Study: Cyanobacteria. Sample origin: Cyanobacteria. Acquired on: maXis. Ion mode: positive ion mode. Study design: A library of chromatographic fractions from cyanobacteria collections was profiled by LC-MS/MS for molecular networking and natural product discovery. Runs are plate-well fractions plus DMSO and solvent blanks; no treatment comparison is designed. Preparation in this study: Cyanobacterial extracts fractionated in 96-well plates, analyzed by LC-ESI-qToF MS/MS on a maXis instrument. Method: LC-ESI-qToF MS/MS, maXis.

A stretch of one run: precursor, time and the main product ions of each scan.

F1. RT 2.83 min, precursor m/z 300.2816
149.059,53; 153.090,54; 163.069,62; 173.064,63; 177.066,57; 191.103,58; 199.970,56; 208.175,63; 209.138,56; 219.039,53; 222.080,59; 223.090,54; 225.107,100; 227.055,54; 236.169,85; 245.085,59; 253.060,59; 257.965,67; 264.134,57; 273.107,63; 283.201,59; 298.149,59

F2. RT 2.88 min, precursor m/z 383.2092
164.077,9; 167.071,10; 195.102,11; 209.101,10; 223.091,17; 233.121,10; 237.106,9; 251.121,12; 257.136,10; 264.173,9; 301.208,9; 307.153,17; 308.158,18; 318.048,9; 320.146,9; 337.158,29; 363.175,15; 365.190,24; 366.195,14; 366.242,15; 381.186,100; 381.279,12

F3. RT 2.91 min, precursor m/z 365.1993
118.072,10; 133.025,8; 133.069,8; 147.083,8; 149.059,8; 206.092,12; 219.101,9; 233.118,9; 237.109,9; 257.142,9; 283.088,9; 289.085,15; 303.079,8; 304.033,8; 325.072,8; 329.180,8; 331.185,15; 347.177,10; 348.187,10; 349.192,8; 363.178,22; 365.194,100

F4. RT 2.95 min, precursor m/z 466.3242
131.087,7; 150.098,10; 161.146,7; 184.079,8; 209.125,7; 211.147,10; 265.043,7; 319.238,9; 320.154,7; 327.170,7; 337.251,12; 339.266,12; 394.274,10; 412.282,100; 413.283,23; 414.286,7; 421.151,7; 430.292,62; 431.298,15; 448.309,13; 449.299,7; 464.237,7

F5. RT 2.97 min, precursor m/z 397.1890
105.069,7; 108.019,7; 180.074,6; 195.104,7; 207.065,9; 207.098,14; 216.056,7; 223.096,6; 229.083,6; 233.113,8; 237.072,11; 279.121,7; 307.150,9; 310.010,7; 317.156,6; 321.134,8; 329.193,7; 351.143,8; 363.174,13; 379.167,12; 395.233,23; 397.183,100

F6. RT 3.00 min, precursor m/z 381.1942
133.037,39; 140.077,46; 149.064,38; 151.022,37; 166.090,56; 171.085,44; 179.066,43; 195.100,43; 207.097,78; 217.032,37; 221.074,49; 223.090,48; 230.083,39; 275.123,44; 280.133,38; 285.121,38; 324.165,40; 337.164,60; 347.182,88; 365.196,46; 379.169,100; 379.272,41

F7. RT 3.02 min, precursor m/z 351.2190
93.069,3; 107.086,4; 123.060,4; 123.084,8; 146.866,3; 173.096,4; 191.082,3; 203.104,3; 207.137,4; 250.087,4; 253.067,4; 257.101,3; 259.000,4; 271.161,4; 291.192,3; 295.173,4; 331.183,5; 333.203,5; 335.159,3; 349.195,37; 349.314,5; 351.214,100

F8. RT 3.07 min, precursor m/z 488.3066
147.049,60; 157.086,51; 172.998,68; 176.019,48; 179.114,58; 191.139,47; 202.044,60; 217.120,46; 218.106,51; 235.124,46; 331.088,48; 331.984,55; 386.160,59; 397.246,59; 401.133,58; 413.268,100; 414.035,48; 430.707,61; 431.286,73; 466.722,47; 474.255,51; 481.146,48

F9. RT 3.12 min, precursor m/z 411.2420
147.078,14; 193.082,21; 214.086,14; 223.096,21; 223.124,19; 224.139,22; 247.134,19; 249.143,17; 262.151,24; 277.140,30; 287.151,20; 318.181,16; 335.186,15; 363.151,20; 363.178,30; 365.193,100; 365.233,25; 366.190,22; 375.212,16; 376.216,15; 393.223,17; 409.217,71

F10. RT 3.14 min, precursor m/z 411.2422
223.093,5; 224.136,9; 227.103,4; 238.140,4; 249.147,10; 277.144,5; 279.156,5; 289.212,4; 293.133,6; 301.180,5; 327.160,4; 335.182,6; 337.189,5; 353.211,5; 363.181,6; 365.191,16; 366.190,10; 391.210,5; 393.220,5; 404.172,4; 409.222,11; 411.236,100

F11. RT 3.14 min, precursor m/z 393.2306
139.004,46; 161.092,42; 167.042,38; 193.103,54; 195.099,50; 207.095,42; 215.145,37; 217.081,42; 249.080,37; 259.124,38; 266.107,41; 278.151,71; 287.097,41; 297.021,37; 300.268,39; 303.145,37; 325.159,55; 361.216,40; 363.178,39; 382.204,43; 391.168,60; 391.210,100

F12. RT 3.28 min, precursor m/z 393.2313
113.062,20; 137.054,20; 177.088,26; 191.068,20; 197.084,27; 205.081,31; 207.099,55; 237.127,24; 243.132,24; 247.127,35; 249.145,29; 261.146,23; 267.113,36; 283.084,28; 304.109,25; 309.164,90; 310.167,40; 311.160,24; 319.035,20; 347.159,21; 375.209,21; 391.207,100

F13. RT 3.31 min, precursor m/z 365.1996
165.049,4; 205.081,14; 207.098,100; 208.101,12; 261.144,20; 301.141,6; 319.149,21; 320.155,4; 331.184,9

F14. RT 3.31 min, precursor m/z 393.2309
143.089,14; 147.116,21; 161.128,15; 179.058,15; 207.098,60; 213.103,15; 221.111,17; 225.005,16; 235.096,18; 246.152,15; 250.157,16; 251.202,15; 259.095,15; 267.117,41; 291.208,16; 295.148,15; 310.167,36; 310.346,17; 331.189,18; 377.235,19; 390.163,17; 391.209,100

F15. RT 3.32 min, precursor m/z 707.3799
137.028,12; 205.083,10; 207.097,61; 208.099,11; 211.065,9; 229.075,16; 241.072,10; 247.083,19; 261.143,14; 285.103,9; 297.097,10; 313.137,9; 319.147,14; 347.142,10; 348.157,9; 349.190,10; 363.172,18; 364.179,9; 365.190,100; 366.153,9; 366.197,25; 387.185,12

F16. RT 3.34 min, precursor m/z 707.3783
181.056,5; 195.032,5; 195.068,5; 205.080,6; 207.098,46; 208.103,6; 223.061,6; 241.074,5; 255.079,4; 261.142,10; 287.104,4; 319.151,4; 329.138,6; 331.187,4; 347.150,5; 348.155,6; 363.174,11; 365.192,100; 366.195,15; 383.172,5; 393.225,4

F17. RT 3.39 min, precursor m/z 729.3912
151.115,11; 207.100,19; 218.100,13; 221.053,11; 224.090,12; 229.080,63; 230.088,13; 233.062,12; 243.093,14; 283.123,17; 339.111,16; 347.185,17; 353.141,11; 365.194,33; 366.194,13; 369.162,18; 377.681,11; 383.154,15; 387.176,100; 388.175,22; 407.199,14; 411.232,13

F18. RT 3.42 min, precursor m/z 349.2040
111.079,7; 131.047,8; 149.052,8; 166.097,8; 189.086,12; 203.098,8; 204.109,9; 206.124,18; 207.097,75; 208.102,17; 234.122,11; 247.135,10; 248.140,9; 260.138,19; 261.148,7; 262.151,12; 263.122,18; 301.138,14; 303.153,17; 331.191,15; 332.190,13; 347.182,100

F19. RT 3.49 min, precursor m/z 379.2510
151.004,40; 153.093,38; 182.045,38; 203.061,38; 211.059,41; 217.081,41; 219.098,39; 250.108,39; 257.040,43; 259.095,43; 266.078,42; 269.076,39; 289.076,43; 292.055,38; 302.164,39; 333.157,50; 335.122,39; 335.298,40; 347.166,54; 350.175,42; 364.149,51; 377.228,100

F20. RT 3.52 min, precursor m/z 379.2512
119.082,20; 123.039,19; 177.093,20; 207.102,41; 210.996,24; 222.157,21; 223.072,33; 227.004,22; 233.153,24; 239.182,20; 247.083,24; 249.115,29; 272.161,25; 291.076,37; 303.146,29; 303.949,25; 351.179,29; 359.180,24; 363.239,20; 377.186,27; 377.228,100; 377.278,28

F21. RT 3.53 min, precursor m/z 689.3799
103.057,11; 195.027,10; 195.101,10; 205.081,10; 206.125,22; 207.099,38; 229.080,14; 261.162,10; 272.148,10; 301.139,37; 302.149,11; 331.183,18; 332.190,17; 347.180,65; 349.198,75; 350.199,17; 351.212,35; 365.192,100; 366.199,32; 379.243,11; 381.161,10; 387.171,16

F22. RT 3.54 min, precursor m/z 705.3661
207.098,11; 221.111,4; 247.129,9; 319.151,6; 331.186,10; 365.192,100; 366.195,18

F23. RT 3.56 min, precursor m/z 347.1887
105.067,64; 119.083,48; 149.054,56; 157.103,37; 160.068,38; 195.107,66; 207.098,100; 208.103,40; 218.165,39; 220.106,51; 243.130,58; 247.130,40; 260.138,45; 261.150,69; 262.154,44; 273.146,57; 301.140,95; 303.154,77; 322.378,38; 330.196,42; 331.177,81; 345.162,81

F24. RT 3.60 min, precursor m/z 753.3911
133.103,9; 191.070,14; 219.107,9; 236.142,9; 247.137,9; 269.104,12; 273.018,9; 279.134,19; 284.197,9; 293.080,15; 345.162,12; 363.173,13; 365.195,20; 367.219,11; 389.193,26; 407.199,15; 409.219,100; 410.224,19; 411.175,23; 412.170,10; 425.206,11; 430.232,9

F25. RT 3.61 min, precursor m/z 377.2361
145.074,62; 159.078,62; 183.119,100; 190.098,62; 207.142,67; 218.121,67; 219.008,64; 231.136,90; 232.107,60; 236.172,61; 246.121,74; 246.152,60; 249.153,81; 255.056,61; 256.141,72; 270.145,60; 287.134,82; 288.156,64; 299.152,62; 346.218,61; 357.191,61; 375.210,60

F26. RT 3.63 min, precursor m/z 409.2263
81.071,27; 124.075,26; 151.065,43; 181.083,25; 205.082,29; 209.855,29; 223.087,26; 235.130,61; 236.133,36; 261.148,32; 272.065,26; 293.128,31; 305.172,84; 317.167,26; 341.218,31; 357.197,27; 359.219,61; 363.177,100; 373.199,35; 375.212,70; 376.220,53; 407.201,48

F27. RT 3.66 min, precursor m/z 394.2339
194.092,52; 194.124,41; 200.119,33; 221.111,38; 222.122,31; 223.127,36; 233.128,33; 241.073,36; 260.932,29; 277.144,37; 289.179,37; 306.178,85; 307.183,33; 308.183,35; 347.180,58; 349.183,39; 355.223,31; 356.270,29; 360.230,34; 376.235,30; 391.206,41; 394.229,100

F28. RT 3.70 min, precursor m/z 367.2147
191.106,9; 193.078,11; 195.101,10; 205.084,19; 205.118,9; 207.097,100; 208.100,13; 221.115,42; 247.131,12; 261.106,9; 267.121,9; 279.120,18; 280.125,9; 317.208,9; 319.153,21; 323.121,10; 331.188,24; 332.199,9; 333.202,47; 334.201,14; 349.196,11; 365.191,9

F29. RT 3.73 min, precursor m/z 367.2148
165.048,6; 166.094,7; 177.088,6; 179.066,6; 195.099,11; 205.080,9; 205.119,9; 207.098,100; 207.130,7; 208.102,9; 221.113,38; 222.116,7; 235.129,9; 247.129,22; 261.107,6; 279.119,32; 317.208,7; 319.149,14; 331.184,14; 333.203,41; 334.201,8; 365.191,10

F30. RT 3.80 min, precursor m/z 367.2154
135.076,10; 174.097,4; 189.089,8; 195.097,11; 205.118,4; 207.098,100; 208.100,9; 209.106,4; 221.114,24; 233.115,5; 247.128,5; 267.121,5; 279.118,18; 317.206,7; 319.151,5; 331.186,5; 332.189,4; 333.204,56; 334.204,13; 349.198,6

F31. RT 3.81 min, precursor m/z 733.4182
131.088,8; 221.109,12; 228.091,9; 229.073,19; 271.134,11; 285.146,13; 303.114,13; 333.207,15; 345.237,12; 355.152,9; 355.191,13; 365.189,12; 367.209,51; 368.205,12; 372.162,12; 377.233,12; 378.243,13; 387.171,12; 389.191,100; 390.192,25; 391.206,27; 393.221,22

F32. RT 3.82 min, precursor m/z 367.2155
205.118,7; 207.099,100; 208.101,6; 221.114,27; 279.120,12; 317.206,4; 333.204,44; 334.206,9

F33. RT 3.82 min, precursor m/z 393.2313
107.084,30; 165.019,28; 175.028,23; 179.104,20; 191.068,45; 193.086,71; 220.143,20; 223.130,91; 233.113,32; 235.124,21; 237.143,30; 249.144,70; 250.152,100; 251.151,22; 291.175,20; 305.144,21; 333.196,27; 346.249,21; 347.176,35; 374.208,32; 375.206,23; 391.210,49

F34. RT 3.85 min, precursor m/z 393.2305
110.039,31; 136.045,32; 159.116,24; 179.099,35; 191.067,36; 193.083,46; 205.086,30; 221.118,26; 223.128,76; 235.129,54; 248.139,29; 249.148,31; 250.151,100; 251.158,31; 264.167,25; 279.156,43; 305.132,42; 306.177,52; 347.183,29; 347.218,32; 375.216,26; 391.217,71

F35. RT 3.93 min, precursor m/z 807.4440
161.062,5; 223.124,4; 250.150,4; 253.140,5; 283.104,4; 293.172,4; 307.122,4; 346.077,5; 354.927,4; 370.700,5; 391.201,6; 393.222,28; 394.227,5; 403.201,5; 437.191,100; 438.199,17; 439.204,6; 440.239,6; 461.204,4; 583.249,5; 664.250,4

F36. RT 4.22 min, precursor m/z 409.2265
123.037,14; 163.036,30; 182.081,11; 191.065,12; 209.077,41; 219.067,12; 223.128,100; 224.133,11; 235.128,18; 237.083,11; 255.091,16; 273.055,16; 279.150,11; 295.153,30; 296.145,13; 320.188,12; 331.147,12; 333.059,24; 351.140,12; 363.177,43; 407.195,11; 407.237,16

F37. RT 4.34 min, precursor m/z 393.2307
149.056,18; 151.037,20; 179.101,20; 193.090,13; 207.099,13; 233.153,12; 235.128,27; 249.144,100; 250.150,24; 261.146,24; 275.158,18; 277.140,13; 279.155,12; 280.160,13; 291.061,12; 307.153,19; 309.165,17; 321.167,17; 323.179,58; 347.181,41; 359.217,20; 391.207,58

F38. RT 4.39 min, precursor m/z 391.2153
151.034,61; 194.126,30; 205.082,100; 233.150,26; 235.129,53; 247.123,30; 249.144,53; 250.149,33; 261.146,91; 262.143,26; 275.161,35; 277.141,63; 279.156,39; 287.164,57; 303.115,28; 304.162,62; 305.173,28; 323.184,96; 347.182,43; 357.200,29; 359.219,30; 373.190,34

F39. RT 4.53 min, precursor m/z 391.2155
110.031,13; 149.093,9; 191.066,13; 194.127,24; 207.097,10; 249.142,18; 261.145,55; 262.147,38; 263.155,8; 275.161,30; 276.169,20; 277.141,16; 279.157,13; 287.157,9; 303.157,8; 304.167,10; 316.161,19; 317.169,9; 345.167,100; 346.173,31; 373.198,16; 389.142,8

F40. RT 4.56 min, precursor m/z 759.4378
261.149,5; 275.159,5; 277.132,6; 291.165,6; 309.104,4; 345.166,23; 346.171,8; 391.208,100; 392.215,21; 393.222,13; 409.223,6

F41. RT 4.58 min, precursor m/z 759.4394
109.097,5; 134.010,5; 161.090,5; 223.114,4; 261.120,5; 261.143,12; 276.139,5; 345.165,26; 346.169,10; 347.175,5; 373.195,8; 390.263,5; 391.208,100; 392.212,24; 393.216,12; 400.344,5; 421.116,5; 472.233,4

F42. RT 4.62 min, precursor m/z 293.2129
93.069,18; 121.026,67; 149.051,20; 158.101,18; 160.126,18; 193.109,19; 195.136,19; 208.931,18; 209.081,18; 217.032,19; 217.158,20; 219.138,22; 222.116,20; 222.930,19; 228.134,22; 231.949,23; 237.085,19; 247.132,100; 248.135,58; 255.186,18; 275.195,39; 291.193,36

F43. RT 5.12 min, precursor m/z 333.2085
165.092,9; 166.067,9; 166.105,11; 169.102,7; 187.078,7; 188.075,9; 194.128,8; 205.073,11; 205.123,23; 206.127,17; 207.098,19; 217.077,13; 233.160,7; 236.143,7; 246.156,100; 247.161,14; 257.110,8; 287.160,22; 313.174,16; 314.178,9; 315.191,10; 331.183,10

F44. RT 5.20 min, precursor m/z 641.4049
135.079,7; 206.125,13; 207.096,13; 217.081,10; 228.070,8; 229.078,11; 247.129,10; 248.136,8; 257.105,8; 286.145,8; 287.158,33; 288.163,7; 301.183,9; 313.178,11; 315.195,28; 329.174,11; 331.185,24; 333.203,100; 334.207,25; 355.190,13; 357.167,7; 639.379,8

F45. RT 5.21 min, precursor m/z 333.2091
133.060,21; 151.073,7; 173.092,9; 195.096,8; 206.126,53; 207.097,100; 207.132,9; 208.106,7; 209.114,6; 229.079,8; 235.129,11; 246.156,7; 247.126,44; 248.136,6; 275.161,7; 275.197,8; 287.160,83; 288.163,17; 289.158,6; 292.227,8; 313.170,10; 315.189,18

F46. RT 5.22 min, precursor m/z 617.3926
123.139,8; 133.061,16; 206.124,8; 207.097,57; 208.098,9; 223.131,10; 229.078,21; 235.130,8; 247.128,29; 286.158,9; 287.159,44; 309.201,100; 310.207,19; 315.191,30; 316.196,9; 331.153,10; 331.184,22; 332.156,9; 333.201,99; 334.207,36; 349.163,9; 492.318,8

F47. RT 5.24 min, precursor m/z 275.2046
107.085,70; 107.100,32; 109.116,30; 119.084,57; 121.099,100; 133.098,53; 135.115,89; 137.127,36; 145.097,63; 147.118,39; 148.119,37; 149.129,84; 161.131,70; 165.127,43; 183.130,30; 235.165,38; 242.196,35; 257.196,55; 258.198,30; 259.147,33; 259.201,35; 273.113,30

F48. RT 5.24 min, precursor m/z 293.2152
107.086,11; 109.099,9; 119.082,11; 121.099,17; 131.084,10; 133.099,21; 137.094,9; 147.115,26; 149.095,13; 153.093,9; 161.134,12; 173.132,11; 185.129,14; 189.112,10; 219.173,16; 221.153,14; 229.196,12; 239.175,9; 247.199,9; 257.190,24; 275.199,100; 276.201,19

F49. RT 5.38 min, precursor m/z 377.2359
110.034,14; 123.041,16; 175.109,12; 189.089,12; 194.126,16; 203.138,18; 219.127,12; 249.140,16; 262.152,11; 263.156,12; 274.185,11; 275.160,33; 276.167,15; 288.170,12; 289.178,14; 290.183,100; 291.188,14; 292.193,12; 331.185,23; 359.216,24; 360.224,46; 375.214,20

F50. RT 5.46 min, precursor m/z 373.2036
115.053,23; 119.045,20; 180.113,24; 183.032,21; 208.962,21; 234.158,21; 257.167,20; 263.161,32; 275.163,45; 277.145,20; 290.181,100; 301.176,23; 319.184,34; 326.674,26; 329.172,50; 330.172,21; 331.149,21; 337.196,24; 341.214,20; 357.067,24; 359.225,47; 360.224,46

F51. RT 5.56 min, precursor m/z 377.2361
133.059,14; 159.081,17; 180.114,14; 193.118,14; 203.104,25; 203.136,21; 206.118,14; 237.100,14; 262.147,17; 275.160,35; 288.163,21; 290.182,68; 292.130,15; 307.189,14; 329.170,88; 330.172,25; 331.184,20; 333.200,21; 344.258,14; 359.219,39; 360.220,23; 375.213,100

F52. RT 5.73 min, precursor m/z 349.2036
68.880,40; 182.124,68; 191.139,46; 194.120,43; 196.088,43; 209.064,41; 213.923,54; 221.041,48; 221.950,39; 231.153,39; 238.147,44; 249.075,42; 251.127,100; 251.152,42; 252.128,41; 279.160,61; 284.886,44; 300.925,52; 301.211,47; 303.010,48; 303.880,48; 319.954,57

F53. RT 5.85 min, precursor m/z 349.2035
97.067,33; 149.059,27; 175.109,25; 191.189,26; 195.100,23; 225.092,26; 230.883,22; 233.112,65; 250.121,25; 251.070,28; 251.125,100; 252.124,63; 269.100,30; 277.165,25; 279.158,28; 290.119,23; 305.175,24; 307.010,22; 310.918,22; 314.875,26; 316.382,32; 325.136,26

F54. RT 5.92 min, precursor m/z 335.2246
175.108,6; 205.117,4; 207.098,10; 208.102,5; 219.135,4; 247.129,100; 248.133,21; 264.132,4; 277.217,5; 295.241,4; 317.208,9; 318.211,9; 333.202,9

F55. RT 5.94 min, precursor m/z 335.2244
133.102,9; 175.106,24; 176.109,9; 189.125,11; 192.107,9; 195.098,30; 205.119,12; 207.097,98; 219.132,12; 246.119,9; 247.130,100; 248.136,25; 258.276,11; 259.206,14; 277.216,10; 290.186,9; 294.242,11; 317.205,25; 318.211,11; 318.242,9; 319.221,12; 333.200,29

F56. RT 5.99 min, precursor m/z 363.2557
109.097,10; 158.968,11; 165.088,12; 173.022,13; 185.017,16; 203.177,10; 209.055,14; 227.131,12; 243.105,11; 249.099,13; 286.307,12; 306.213,10; 317.226,12; 347.210,11; 350.371,10; 361.235,100

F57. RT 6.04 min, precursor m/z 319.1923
117.067,15; 122.037,15; 163.112,15; 164.075,24; 177.083,13; 190.092,11; 202.191,13; 219.097,15; 220.102,13; 221.103,13; 231.089,11; 235.094,12; 237.100,12; 247.077,12; 253.932,13; 263.123,13; 265.193,13; 277.218,16; 316.226,12; 316.885,16; 317.168,62; 317.209,100

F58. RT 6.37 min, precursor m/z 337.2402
83.904,9; 121.069,11; 149.091,100; 149.135,11; 150.097,16; 194.125,35; 195.128,14; 207.106,10; 209.111,12; 222.154,9; 223.129,27; 235.128,19; 235.167,15; 249.142,20; 251.128,14; 259.282,9; 261.211,11; 262.155,11; 263.157,24; 287.152,11; 296.259,12; 335.217,12

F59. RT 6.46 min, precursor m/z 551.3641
171.061,58; 190.128,58; 199.090,72; 201.077,61; 247.077,58; 255.046,51; 272.059,52; 287.161,55; 303.110,62; 308.106,54; 323.129,49; 339.232,51; 352.912,49; 419.125,72; 425.215,100; 441.116,59; 446.273,66; 455.167,54; 465.247,90; 487.145,58; 505.134,52; 518.598,63

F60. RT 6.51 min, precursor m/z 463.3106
138.133,93; 140.141,80; 171.059,78; 192.783,62; 195.108,87; 211.069,58; 214.162,67; 239.962,78; 247.090,63; 258.203,83; 279.054,65; 290.998,63; 292.848,75; 323.119,60; 336.193,75; 345.263,77; 363.220,72; 377.192,60; 405.823,100; 424.968,68; 439.216,62; 460.563,90

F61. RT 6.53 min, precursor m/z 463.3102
113.967,70; 129.048,53; 199.096,49; 229.072,100; 272.171,51; 295.032,48; 302.020,70; 323.124,47; 337.161,59; 340.006,64; 351.008,48; 353.204,59; 354.192,60; 377.172,52; 403.185,56; 404.249,60; 404.345,60; 409.846,49; 419.186,59; 422.220,58; 431.401,64; 457.787,49

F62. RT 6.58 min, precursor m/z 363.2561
187.113,31; 206.956,24; 226.947,44; 253.184,25; 275.157,22; 302.248,30; 346.240,21; 357.918,29; 360.195,22; 361.233,100

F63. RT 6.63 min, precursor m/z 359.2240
159.040,9; 173.064,10; 174.165,8; 183.135,8; 187.110,9; 211.063,8; 217.083,22; 229.078,100; 245.126,11; 270.201,9; 273.134,11; 280.175,11; 285.145,9; 288.921,8; 289.178,9; 305.252,10; 314.216,9; 319.167,10; 341.204,39; 342.214,17; 357.203,15; 357.278,10
